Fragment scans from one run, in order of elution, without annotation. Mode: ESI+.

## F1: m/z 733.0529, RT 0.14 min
131.0014 (28) | 149.0123 (37) | 167.0236 (14) | 377.0140 (34) | 386.0220 (15) | 602.0154 (13) | 622.0259 (100) | 623.0260 (13) | 644.0008 (8) | 697.9888 (7)

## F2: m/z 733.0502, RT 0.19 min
131.0020 (30) | 149.0128 (33) | 167.0224 (18) | 376.4557 (8) | 377.0191 (46) | 386.0247 (18) | 602.0134 (10) | 622.0287 (100) | 623.0300 (12) | 644.0087 (12)

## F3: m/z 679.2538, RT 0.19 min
337.1068 (57) | 338.1093 (9) | 365.1378 (100) | 366.1403 (28) | 367.1391 (3) | 391.0869 (4)

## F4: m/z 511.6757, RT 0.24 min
126.0553 (8) | 138.0552 (55) | 168.0660 (22) | 186.0773 (13) | 204.0881 (22) | 245.0516 (19) | 263.0624 (28) | 305.0748 (15) | 365.1063 (100) | 366.1111 (16)

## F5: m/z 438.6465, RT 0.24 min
126.0551 (19) | 138.0553 (100) | 144.0653 (16) | 161.0306 (15) | 168.0663 (23) | 186.0780 (19) | 204.0878 (31) | 245.0522 (50) | 263.0625 (49) | 305.0739 (25)

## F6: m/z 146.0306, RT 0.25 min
87.0445 (100) | 88.0464 (6) | 95.0496 (7) | 105.0351 (19)

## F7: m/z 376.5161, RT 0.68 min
116.0689 (8) | 149.0594 (33) | 150.0926 (13) | 198.1120 (13) | 215.0226 (8) | 216.1236 (100) | 217.1306 (9) | 293.1488 (21) | 341.1724 (24) | 359.1820 (10)

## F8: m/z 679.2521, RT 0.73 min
337.1050 (50) | 338.1089 (13) | 365.1369 (100) | 366.1411 (18) | 367.1442 (4)

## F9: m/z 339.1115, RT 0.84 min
105.0329 (22) | 149.0120 (11) | 151.0092 (9) | 163.0765 (21) | 167.0236 (6) | 169.0182 (7) | 215.0291 (5) | 261.1198 (8) | 263.0117 (6) | 337.1065 (100)

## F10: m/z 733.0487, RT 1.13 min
131.0019 (46) | 149.0131 (69) | 167.0215 (23) | 377.0189 (60) | 386.0298 (10) | 397.0242 (11) | 602.0215 (19) | 622.0267 (100) | 623.0246 (22) | 644.0129 (22)

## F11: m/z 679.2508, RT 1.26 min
337.1058 (52) | 338.1098 (12) | 365.0744 (3) | 365.1364 (100) | 366.1407 (23) | 367.1394 (4)

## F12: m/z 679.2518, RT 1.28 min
337.1054 (69) | 338.1086 (9) | 365.1369 (100) | 366.1405 (26) | 622.0295 (3)

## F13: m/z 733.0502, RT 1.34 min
131.0035 (21) | 149.0134 (30) | 167.0233 (34) | 377.0164 (30) | 602.0143 (10) | 622.0295 (100) | 623.0289 (16) | 644.0011 (7)

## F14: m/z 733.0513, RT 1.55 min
131.0018 (25) | 149.0129 (37) | 167.0232 (22) | 291.0850 (10) | 338.0054 (9) | 377.0194 (42) | 386.0148 (9) | 602.0192 (12) | 622.0280 (100) | 623.0291 (12)

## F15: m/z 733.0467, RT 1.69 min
131.0023 (38) | 149.0143 (26) | 167.0230 (13) | 376.7474 (11) | 377.0193 (28) | 602.0233 (18) | 621.9587 (10) | 622.0314 (100) | 623.0338 (13) | 644.0027 (17)

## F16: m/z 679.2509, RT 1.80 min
337.1057 (52) | 338.1093 (11) | 365.1373 (100) | 366.1411 (28) | 367.1471 (4)

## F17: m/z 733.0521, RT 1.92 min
105.0346 (12) | 131.0033 (30) | 149.0132 (44) | 167.0228 (26) | 377.0164 (39) | 386.0258 (22) | 602.0286 (22) | 622.0293 (100) | 623.0416 (18) | 644.0095 (15)

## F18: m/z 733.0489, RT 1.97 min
131.0046 (16) | 149.0116 (50) | 167.0210 (24) | 339.0142 (8) | 376.4253 (10) | 377.0180 (33) | 602.0179 (11) | 622.0288 (100) | 623.0290 (16)

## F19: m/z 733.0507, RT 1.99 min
131.0016 (21) | 149.0145 (26) | 167.0240 (15) | 377.0196 (43) | 386.0234 (12) | 602.0234 (14) | 621.9447 (7) | 622.0304 (100) | 623.0367 (13) | 644.0112 (12)

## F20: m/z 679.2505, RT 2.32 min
337.1062 (44) | 338.1094 (12) | 365.1364 (100) | 366.1405 (21) | 367.1461 (4)

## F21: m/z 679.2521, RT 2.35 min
337.1057 (57) | 338.1071 (12) | 339.1089 (3) | 365.1375 (100) | 366.1404 (22) | 367.1443 (4)

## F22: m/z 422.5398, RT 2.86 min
98.9767 (19) | 125.9928 (18) | 131.0029 (55) | 142.0508 (18) | 149.0119 (100) | 152.9963 (19) | 167.0234 (27) | 180.9907 (33) | 285.0589 (22)

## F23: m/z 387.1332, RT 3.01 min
105.0359 (5) | 193.0406 (5) | 195.0321 (8) | 213.0444 (35) | 214.0473 (5) | 231.0551 (97) | 232.0592 (7) | 249.0659 (100) | 250.0704 (9) | 254.0758 (5)

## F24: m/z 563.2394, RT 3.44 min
227.0602 (5) | 245.0705 (16) | 247.0952 (11) | 263.0822 (25) | 301.0973 (35) | 302.1022 (4) | 319.1072 (100) | 320.1096 (14) | 337.1086 (3) | 563.2415 (8)

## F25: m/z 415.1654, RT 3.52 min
189.0439 (4) | 209.0494 (6) | 227.0607 (31) | 245.0710 (91) | 246.0745 (8) | 263.0814 (100) | 264.0855 (10) | 281.0927 (6) | 415.1652 (6)

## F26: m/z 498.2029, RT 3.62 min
107.0495 (100) | 108.0521 (6) | 133.0652 (17) | 147.0807 (10) | 158.9974 (6) | 161.0944 (4) | 187.1133 (22) | 268.0957 (22) | 281.1558 (12) | 355.1255 (7)

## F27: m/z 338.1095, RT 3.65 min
105.0347 (25) | 131.0024 (12) | 149.0142 (36) | 151.0058 (14) | 167.0241 (21) | 239.0353 (15) | 267.0565 (13) | 336.1862 (19) | 336.2130 (18) | 338.1094 (100)

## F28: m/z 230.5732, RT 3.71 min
77.0391 (10) | 95.0496 (13) | 105.0340 (100) | 106.0375 (9) | 149.0604 (39) | 160.9912 (16) | 179.0022 (29) | 197.0135 (57) | 215.0236 (88) | 216.0279 (8)

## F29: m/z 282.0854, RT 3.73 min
105.0336 (100) | 149.0616 (19) | 150.9856 (8) | 160.9947 (7) | 179.0030 (32) | 181.0392 (8) | 197.0135 (46) | 215.0229 (86) | 262.1783 (9) | 267.0540 (8)

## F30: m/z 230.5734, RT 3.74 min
77.0400 (9) | 95.0492 (10) | 105.0345 (100) | 106.0369 (10) | 149.0603 (44) | 160.9935 (9) | 179.0024 (19) | 197.0136 (36) | 198.0163 (6) | 215.0240 (60)

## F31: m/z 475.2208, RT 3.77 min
130.0664 (7) | 183.0940 (20) | 184.0770 (46) | 185.0828 (7) | 188.0712 (8) | 229.0985 (100) | 230.1017 (17) | 237.0944 (5) | 279.1388 (17) | 297.1516 (10)

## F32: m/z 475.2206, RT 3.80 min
130.0654 (10) | 156.0801 (5) | 183.0925 (18) | 184.0772 (54) | 185.0795 (7) | 188.0706 (9) | 229.0984 (100) | 230.1019 (17) | 267.1225 (5) | 472.2588 (11)

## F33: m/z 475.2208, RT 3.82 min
130.0659 (13) | 183.0932 (20) | 184.0760 (41) | 188.0720 (15) | 229.0987 (100) | 230.1037 (15) | 233.0785 (10) | 472.2594 (44) | 472.7607 (27) | 473.2581 (10)

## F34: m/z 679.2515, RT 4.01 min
204.0889 (4) | 337.1067 (52) | 338.1100 (9) | 365.1382 (100) | 366.1402 (24) | 367.1462 (4)

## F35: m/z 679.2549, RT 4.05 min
337.1063 (61) | 338.1085 (9) | 365.1382 (100) | 366.1419 (21)

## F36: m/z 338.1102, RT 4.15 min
105.0371 (20) | 131.0040 (24) | 149.0132 (29) | 149.0596 (36) | 151.0107 (37) | 178.9988 (15) | 197.0140 (26) | 215.0230 (35) | 338.1097 (100)

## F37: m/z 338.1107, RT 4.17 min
105.0345 (16) | 131.0025 (35) | 149.0119 (26) | 151.0079 (28) | 163.0740 (17) | 167.0246 (22) | 169.0154 (17) | 197.0089 (16) | 215.0237 (29) | 338.1138 (100)

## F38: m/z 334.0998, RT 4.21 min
105.0341 (35) | 149.0609 (100) | 150.0644 (12)

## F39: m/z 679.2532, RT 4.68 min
337.1059 (44) | 338.1090 (10) | 349.1995 (6) | 353.2326 (86) | 354.2363 (5) | 365.1382 (100) | 366.1422 (22) | 369.1946 (16) | 387.2066 (37) | 388.2132 (7)

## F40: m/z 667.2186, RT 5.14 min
337.1073 (53) | 338.1101 (11) | 353.1021 (100) | 354.1058 (19)

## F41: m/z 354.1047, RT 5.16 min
105.0351 (100) | 167.0259 (63) | 354.1031 (74)

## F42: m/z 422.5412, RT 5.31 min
131.0028 (74) | 141.0607 (40) | 149.0139 (100) | 152.9955 (56) | 162.9819 (60) | 167.0245 (74) | 180.9924 (56) | 331.2151 (52) | 393.9732 (54) | 420.2474 (42)

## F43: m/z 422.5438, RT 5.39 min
131.0039 (100) | 149.0150 (77) | 167.0242 (42) | 180.9913 (29) | 229.0793 (19) | 285.0644 (17) | 420.2450 (22)

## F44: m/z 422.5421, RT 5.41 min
116.0713 (27) | 131.0039 (91) | 149.0148 (100) | 149.0635 (27) | 167.0229 (58) | 180.9955 (33) | 321.1241 (21)

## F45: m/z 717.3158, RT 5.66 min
299.1420 (100) | 300.1458 (24) | 431.1871 (11)

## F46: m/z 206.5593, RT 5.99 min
77.0399 (18) | 95.0493 (16) | 105.0352 (100) | 106.0388 (7) | 117.0012 (8) | 150.9862 (9) | 160.9930 (10) | 168.9997 (6) | 179.0033 (46) | 197.0145 (91)

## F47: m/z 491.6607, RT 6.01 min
105.0346 (40) | 149.0614 (63) | 215.0247 (11) | 285.0674 (9) | 334.1000 (100) | 335.1029 (12) | 371.0840 (13) | 389.0948 (9) | 475.1107 (29) | 476.1136 (9)

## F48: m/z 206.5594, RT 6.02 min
77.0392 (28) | 95.0501 (30) | 105.0357 (100) | 106.0384 (7) | 117.0024 (5) | 150.9851 (13) | 160.9921 (24) | 168.9951 (8) | 179.0037 (47) | 197.0148 (88)

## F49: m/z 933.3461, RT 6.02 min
469.0516 (8) | 619.2300 (100) | 620.2327 (35) | 621.2318 (10) | 637.2396 (11) | 638.2452 (4)

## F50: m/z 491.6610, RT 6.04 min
105.0346 (41) | 149.0614 (64) | 215.0256 (12) | 285.0678 (10) | 334.0999 (100) | 335.1032 (12) | 371.0839 (13) | 389.0950 (10) | 475.1113 (29) | 476.1140 (8)

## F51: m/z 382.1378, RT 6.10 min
105.0351 (48) | 149.0619 (58) | 150.0660 (16) | 197.0093 (16) | 215.0246 (25) | 355.2115 (19) | 382.1379 (100)

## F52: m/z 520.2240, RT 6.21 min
105.0341 (13) | 149.0609 (100) | 150.0643 (9) | 184.0752 (42) | 193.0912 (4) | 333.0993 (3) | 373.2262 (5) | 391.2422 (6) | 517.3164 (4)

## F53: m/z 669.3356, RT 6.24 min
337.1080 (100) | 338.1122 (20) | 355.2191 (18) | 371.2131 (7) | 373.1787 (6) | 373.2325 (64) | 374.2318 (17) | 391.2417 (29) | 622.0396 (9) | 669.3410 (18)

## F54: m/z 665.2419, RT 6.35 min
337.1096 (70) | 338.1107 (11) | 351.1247 (100) | 352.1292 (25) | 622.0386 (4)

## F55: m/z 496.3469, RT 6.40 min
149.0621 (3) | 184.0330 (4) | 184.0762 (100) | 185.0810 (11) | 215.0254 (4) | 285.0714 (4) | 299.2675 (3)

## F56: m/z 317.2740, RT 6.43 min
105.0352 (35) | 106.0398 (3) | 149.0616 (100) | 150.0653 (13)

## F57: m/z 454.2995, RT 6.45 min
155.0106 (3) | 239.2439 (3) | 282.2831 (19) | 313.2785 (100) | 314.2829 (18)

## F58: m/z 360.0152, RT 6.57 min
105.0357 (84) | 106.0378 (7) | 163.0781 (100) | 164.0825 (11) | 215.0264 (8) | 357.2676 (10) | 358.2697 (9)

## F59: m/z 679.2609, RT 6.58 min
337.1098 (100) | 338.1134 (21) | 365.1414 (59) | 366.1446 (11)

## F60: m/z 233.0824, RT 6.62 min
77.0410 (14) | 95.0519 (15) | 105.0356 (73) | 106.0406 (5) | 117.0026 (5) | 160.9941 (18) | 179.0038 (23) | 197.0155 (58) | 215.0267 (100) | 216.0276 (11)

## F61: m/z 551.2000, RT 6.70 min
105.0349 (12) | 149.0622 (100) | 150.0666 (9) | 193.0898 (8)

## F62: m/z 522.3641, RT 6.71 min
104.1090 (35) | 105.0360 (6) | 105.1117 (5) | 125.0033 (6) | 163.0771 (8) | 184.0772 (100) | 185.0783 (10) | 215.0329 (4) | 339.2920 (10) | 522.3649 (20)

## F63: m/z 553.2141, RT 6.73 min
105.0360 (11) | 149.0620 (52) | 150.0640 (7) | 163.0777 (5) | 233.0808 (4) | 333.1023 (20) | 365.1487 (4) | 399.1217 (4) | 419.1212 (3) | 553.2123 (100)

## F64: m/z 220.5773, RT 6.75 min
77.0403 (14) | 95.0508 (22) | 105.0355 (100) | 150.9871 (27) | 160.9937 (14) | 168.9971 (13) | 179.0050 (26) | 197.0159 (65) | 215.0270 (93) | 216.0312 (8)

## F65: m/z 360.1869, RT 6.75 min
105.0354 (89) | 106.0386 (6) | 163.0784 (100) | 164.0827 (8) | 179.0050 (4) | 197.0157 (8) | 215.0269 (12)

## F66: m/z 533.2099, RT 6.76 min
105.0353 (85) | 163.0784 (100) | 215.0269 (16) | 301.1152 (29) | 362.1342 (78) | 381.1085 (14) | 399.1185 (48) | 503.1459 (80) | 504.1485 (22) | 521.1564 (32)

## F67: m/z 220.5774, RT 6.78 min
77.0408 (10) | 95.0515 (13) | 105.0360 (100) | 150.9870 (25) | 160.9956 (11) | 168.9981 (11) | 179.0045 (29) | 197.0159 (53) | 215.0273 (84) | 216.0303 (5)

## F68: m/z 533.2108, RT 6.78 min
105.0354 (82) | 163.0788 (100) | 164.0817 (14) | 215.0268 (15) | 301.1161 (27) | 362.1349 (69) | 399.1187 (49) | 503.1460 (69) | 504.1490 (22) | 521.1555 (25)

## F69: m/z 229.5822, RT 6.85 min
77.0402 (8) | 95.0527 (7) | 105.0079 (6) | 105.0356 (82) | 149.0168 (5) | 160.9954 (22) | 179.0048 (37) | 197.0152 (60) | 215.0276 (100) | 216.0314 (5)

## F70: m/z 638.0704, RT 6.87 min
89.0624 (41) | 133.0889 (100) | 144.0801 (55) | 166.0934 (41) | 177.1170 (63) | 247.2097 (57) | 337.2135 (79) | 365.1410 (42) | 407.2132 (54) | 451.2384 (51)

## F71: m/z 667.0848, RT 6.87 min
89.0616 (59) | 133.0887 (100) | 144.0800 (38) | 166.0955 (50) | 177.1169 (63) | 247.2129 (51) | 365.1433 (65) | 371.1673 (97) | 407.2107 (44) | 451.2387 (60)

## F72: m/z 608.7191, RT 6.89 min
89.0620 (60) | 121.0671 (30) | 133.0886 (100) | 144.0799 (56) | 166.0934 (29) | 177.1160 (53) | 247.2102 (50) | 407.2111 (45) | 451.2395 (52) | 495.2636 (31)

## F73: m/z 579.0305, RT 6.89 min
89.0619 (70) | 133.0886 (100) | 147.0835 (34) | 166.0939 (35) | 177.1154 (50) | 221.1437 (33) | 247.2105 (62) | 291.2386 (32) | 407.2118 (45) | 451.2370 (59)

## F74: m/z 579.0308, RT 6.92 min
89.0613 (88) | 121.0664 (39) | 133.0899 (100) | 144.0814 (59) | 166.0949 (38) | 177.1163 (85) | 247.2109 (64) | 407.2114 (74) | 451.2379 (55) | 495.2648 (39)

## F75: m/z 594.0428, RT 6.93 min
89.0612 (76) | 121.0674 (40) | 133.0883 (100) | 166.0932 (36) | 177.1154 (71) | 247.2109 (67) | 407.2132 (59) | 451.2422 (58) | 495.2665 (36) | 592.3564 (37)

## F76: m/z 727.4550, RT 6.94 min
89.0619 (5) | 133.0889 (11) | 144.0805 (4) | 166.0940 (4) | 177.1167 (5) | 247.2107 (6) | 291.2398 (6) | 724.4409 (4) | 724.9514 (4) | 727.4511 (100)

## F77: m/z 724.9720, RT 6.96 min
89.0620 (52) | 121.0669 (23) | 133.0889 (100) | 144.0807 (36) | 166.0943 (22) | 177.1164 (53) | 247.2110 (72) | 291.2396 (48) | 407.2130 (24) | 451.2393 (20)

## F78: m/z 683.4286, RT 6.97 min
89.0619 (5) | 133.0898 (10) | 177.1166 (5) | 247.2127 (6) | 291.2390 (4) | 407.2141 (3) | 451.2415 (3) | 680.4171 (6) | 680.9185 (4) | 683.4258 (100)

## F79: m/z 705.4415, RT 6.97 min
89.0618 (6) | 133.0892 (8) | 144.0807 (3) | 177.1164 (5) | 247.2115 (7) | 291.2400 (5) | 365.1460 (4) | 702.4301 (5) | 702.9334 (4) | 705.4395 (100)

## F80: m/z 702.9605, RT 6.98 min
89.0623 (65) | 121.0674 (27) | 133.0890 (100) | 144.0817 (39) | 166.0949 (36) | 177.1167 (56) | 247.2118 (81) | 291.2391 (52) | 365.1448 (23) | 451.2416 (25)

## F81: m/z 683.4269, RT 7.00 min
89.0620 (5) | 133.0892 (7) | 177.1159 (4) | 247.2110 (5) | 291.2399 (3) | 365.1425 (3) | 366.1500 (4) | 680.4138 (7) | 680.9170 (5) | 683.4244 (100)

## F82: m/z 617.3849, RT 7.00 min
133.0890 (7) | 247.2114 (5) | 393.9777 (4) | 476.0013 (4) | 477.9992 (8) | 540.0169 (19) | 558.0277 (7) | 614.3757 (8) | 614.8749 (5) | 617.3834 (100)

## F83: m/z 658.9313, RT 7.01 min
89.0619 (37) | 121.0676 (25) | 133.0893 (100) | 144.0798 (36) | 165.0956 (24) | 166.0942 (23) | 177.1168 (52) | 247.2116 (63) | 291.2385 (38) | 451.2419 (22)

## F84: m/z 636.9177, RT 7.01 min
89.0615 (56) | 121.0678 (35) | 133.0885 (100) | 144.0804 (31) | 166.0942 (28) | 177.1166 (66) | 247.2118 (67) | 291.2369 (48) | 407.2130 (26) | 451.2397 (32)

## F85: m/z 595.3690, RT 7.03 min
89.0613 (4) | 121.0673 (3) | 133.0881 (6) | 177.1166 (3) | 247.2113 (5) | 451.2388 (2) | 592.3580 (8) | 592.8595 (6) | 593.3613 (3) | 595.3681 (100)

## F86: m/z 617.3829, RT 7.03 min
89.0615 (5) | 133.0882 (5) | 393.9774 (7) | 455.9946 (7) | 476.0001 (9) | 477.9981 (16) | 540.0151 (41) | 558.0255 (16) | 614.3727 (7) | 617.3805 (100)

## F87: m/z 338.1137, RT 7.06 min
81.0720 (28) | 167.0259 (27) | 197.0237 (22) | 338.1158 (100)

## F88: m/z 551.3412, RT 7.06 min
89.0606 (6) | 121.0663 (4) | 133.0872 (7) | 247.2093 (8) | 337.1117 (3) | 407.2107 (4) | 548.3300 (8) | 548.8331 (8) | 549.3359 (4) | 551.3405 (100)

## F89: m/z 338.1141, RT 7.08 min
105.0383 (26) | 149.0149 (24) | 151.0097 (17) | 338.1120 (100)

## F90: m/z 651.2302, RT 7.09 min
337.1106 (100) | 338.1132 (19) | 353.2075 (3) | 371.2193 (4) | 649.4583 (14)

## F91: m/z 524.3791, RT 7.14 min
86.0986 (4) | 104.1089 (26) | 124.9992 (3) | 184.0771 (100) | 185.0799 (11) | 258.1114 (3) | 341.3127 (8) | 506.3733 (6) | 521.3207 (4) | 524.3807 (22)

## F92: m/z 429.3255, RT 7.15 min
105.0338 (3) | 149.0616 (8) | 215.0291 (4) | 285.0768 (4) | 303.1904 (8) | 324.3356 (4) | 339.2240 (3) | 353.2027 (3) | 371.2226 (6) | 429.3248 (100)

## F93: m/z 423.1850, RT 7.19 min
180.9929 (9) | 301.1482 (23) | 339.2244 (40) | 353.2079 (13) | 357.2385 (29) | 371.2134 (13) | 375.2476 (9) | 420.2889 (34) | 421.2903 (11) | 423.1858 (100)

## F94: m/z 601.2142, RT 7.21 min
133.0881 (4) | 233.0827 (18) | 234.0875 (3) | 261.1142 (2) | 381.1003 (19) | 382.1037 (4) | 421.1333 (2) | 479.1751 (12) | 480.1786 (3) | 601.2139 (100)

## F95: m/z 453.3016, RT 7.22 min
89.0608 (8) | 133.0890 (7) | 177.1205 (5) | 339.2302 (6) | 428.2799 (8) | 450.2915 (25) | 450.7935 (22) | 451.2771 (8) | 453.3023 (100)

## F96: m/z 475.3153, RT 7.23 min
71.0879 (3) | 89.0615 (6) | 105.0355 (4) | 133.0895 (9) | 337.1154 (4) | 375.2103 (3) | 472.3057 (17) | 472.8067 (14) | 473.3489 (24) | 475.3149 (100)

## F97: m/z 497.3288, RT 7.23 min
89.0621 (8) | 133.0870 (10) | 144.0784 (4) | 177.1165 (6) | 251.0867 (4) | 494.3223 (11) | 494.8195 (15) | 495.3288 (9) | 495.8167 (3) | 497.3290 (100)

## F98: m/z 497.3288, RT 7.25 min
85.1054 (2) | 89.0614 (5) | 133.0891 (8) | 177.1151 (3) | 289.1600 (3) | 494.3216 (13) | 494.8211 (6) | 495.3162 (4) | 497.3280 (100)

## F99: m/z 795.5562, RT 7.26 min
133.0879 (1) | 264.2727 (3) | 265.2792 (1) | 282.2863 (1) | 506.4975 (1) | 518.5007 (2) | 536.5193 (1) | 698.5693 (1) | 793.5256 (1) | 795.5562 (100)

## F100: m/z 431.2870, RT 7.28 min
89.0587 (8) | 133.0875 (10) | 149.0640 (9) | 277.1007 (9) | 373.2292 (8) | 428.2747 (25) | 428.7812 (22) | 429.2464 (7) | 429.3267 (100) | 431.2929 (52)

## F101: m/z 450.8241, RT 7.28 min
133.0872 (55) | 177.1157 (100) | 215.0308 (70) | 407.0611 (67) | 409.0660 (56)

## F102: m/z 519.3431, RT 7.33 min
85.1025 (2) | 89.0599 (2) | 133.0892 (4) | 144.0806 (2) | 333.1981 (2) | 443.3152 (2) | 516.3334 (13) | 516.8324 (5) | 517.3816 (54) | 519.3418 (100)

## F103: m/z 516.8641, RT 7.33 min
89.0610 (100) | 133.0886 (96) | 134.0928 (29) | 144.0799 (40) | 177.1125 (47) | 514.8288 (39) | 515.3329 (54)

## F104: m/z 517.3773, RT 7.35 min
89.0654 (1) | 133.0878 (3) | 144.0789 (2) | 177.1153 (2) | 221.1430 (1) | 333.1915 (1) | 514.3115 (1) | 515.3754 (1) | 517.3804 (100)

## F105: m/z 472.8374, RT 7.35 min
89.0623 (51) | 133.0877 (100) | 144.0793 (49) | 177.1126 (32) | 251.0820 (32) | 285.0647 (20) | 333.1972 (35) | 337.1139 (21) | 375.2087 (21) | 471.3336 (27)

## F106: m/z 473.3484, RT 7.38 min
85.1024 (1) | 89.0616 (4) | 133.0884 (4) | 149.0608 (1) | 177.1168 (3) | 277.0982 (2) | 289.1644 (1) | 333.1980 (1) | 450.3015 (2) | 473.3520 (100)

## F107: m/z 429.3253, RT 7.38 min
85.0314 (8) | 89.0608 (1) | 133.0860 (2) | 135.1194 (2) | 197.0152 (2) | 215.0281 (3) | 367.2886 (2) | 426.3617 (6) | 427.3665 (4) | 429.3260 (100)

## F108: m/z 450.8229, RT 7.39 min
89.0620 (100) | 133.0862 (100) | 144.0796 (30) | 215.0213 (28) | 251.0817 (42) | 277.1039 (30) | 385.3231 (40) | 407.0638 (39) | 437.2377 (32)

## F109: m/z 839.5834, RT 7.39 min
89.0611 (1) | 133.0878 (1) | 177.1164 (1) | 835.6306 (1) | 836.6461 (1) | 837.6451 (1) | 839.5825 (100)

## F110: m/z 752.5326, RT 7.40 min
751.5293 (100) | 752.3577 (1) | 752.5332 (40)

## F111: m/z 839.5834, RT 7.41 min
89.0615 (1) | 133.0881 (1) | 177.1161 (1) | 501.2651 (1) | 836.6437 (1) | 839.5825 (100)

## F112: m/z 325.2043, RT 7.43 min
197.0178 (5) | 269.1417 (13) | 325.2040 (100)

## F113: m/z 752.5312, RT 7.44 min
751.5289 (100) | 752.5318 (36)

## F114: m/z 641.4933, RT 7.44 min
89.0615 (6) | 133.0873 (13) | 177.1155 (4) | 325.2045 (100) | 326.2083 (17) | 337.1105 (72) | 338.1144 (14)

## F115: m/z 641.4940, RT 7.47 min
89.0614 (19) | 133.0874 (24) | 177.1141 (9) | 183.2126 (6) | 217.1079 (4) | 325.2041 (100) | 326.2079 (16) | 337.1106 (67) | 338.1139 (15)

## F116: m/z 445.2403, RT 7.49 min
177.0318 (6) | 179.0711 (24) | 259.0386 (18) | 315.1029 (24) | 333.1127 (15) | 343.1703 (6) | 389.1770 (32) | 390.1797 (6) | 443.3414 (100) | 445.2399 (70)

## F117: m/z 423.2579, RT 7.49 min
134.9862 (9) | 152.9975 (44) | 162.9822 (33) | 180.9930 (100) | 181.9962 (4) | 199.0039 (17) | 237.0559 (4)

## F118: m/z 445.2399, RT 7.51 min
179.0710 (9) | 259.0392 (6) | 315.1024 (8) | 333.1130 (5) | 389.1768 (11) | 443.3420 (100) | 445.2402 (22)

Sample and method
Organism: Homo sapiens
Mass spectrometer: maXis
Study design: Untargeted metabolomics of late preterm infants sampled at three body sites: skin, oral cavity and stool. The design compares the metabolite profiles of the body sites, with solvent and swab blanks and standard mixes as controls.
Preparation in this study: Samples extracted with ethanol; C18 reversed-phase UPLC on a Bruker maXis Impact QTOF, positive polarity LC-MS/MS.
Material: feces
Method: C18 RP-UPLC maXis Impact positive mode
Clinical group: healthy late preterm infant
Keywords: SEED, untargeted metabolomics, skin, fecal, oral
